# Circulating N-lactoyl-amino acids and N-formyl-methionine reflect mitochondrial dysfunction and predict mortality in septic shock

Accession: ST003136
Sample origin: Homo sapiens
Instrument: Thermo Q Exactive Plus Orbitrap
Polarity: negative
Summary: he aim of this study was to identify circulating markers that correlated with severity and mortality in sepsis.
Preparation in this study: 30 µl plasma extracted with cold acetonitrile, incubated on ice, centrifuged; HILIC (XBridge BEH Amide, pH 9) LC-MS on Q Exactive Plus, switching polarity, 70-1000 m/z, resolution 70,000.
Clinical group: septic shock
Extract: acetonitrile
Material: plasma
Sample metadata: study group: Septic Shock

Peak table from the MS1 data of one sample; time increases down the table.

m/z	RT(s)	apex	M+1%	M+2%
200.986	471	1.2e5	-	-
276.950	471	5.2e4	-	-
360.935	471	3.6e4	-	-
440.873	471	3.1e4	-	-
462.938	471	2.6e4	-	-
256.961	471	2.3e4	-	-
178.973	472	7.1e5	-	-
260.976	472	3.3e5	-	-
380.935	472	9.1e4	-	-
234.914	472	8.0e4	-	-
345.015	472	4.7e4	-	-
402.917	472	4.2e4	-	-
232.902	472	3.4e4	-	-
418.891	472	3.2e4	-	-
175.947	472	2.5e4	-	-
456.847	472	2.2e4	-	-
314.906	473	7.9e4	-	-
344.959	473	4.1e4	-	-
312.891	473	2.9e4	-	-
552.983	473	2.3e4	-	-
216.929	475	2.5e5	-	-
191.107	475	4.2e4	-	-
278.932	476	5.3e4	-	-
358.870	476	4.6e4	-	-
294.906	476	2.3e4	-	-
196.895	476	2.3e4	-	-
118.952	477	8.6e4	-	-
342.896	477	4.1e4	-	-
330.902	477	2.7e4	-	-
194.947	479	1.7e5	-	-
187.120	479	2.7e4	-	-
457.070	481	2.5e4	-	-
277.089	482	1.6e5	-	-
213.086	482	1.2e5	-	-
167.021	482	3.6e4	-	-
116.934	482	3.0e4	-	-
435.001	482	2.8e4	-	-
173.095	482	2.7e4	-	-
495.026	482	2.5e4	-	-
255.108	484	7.1e5	8	-
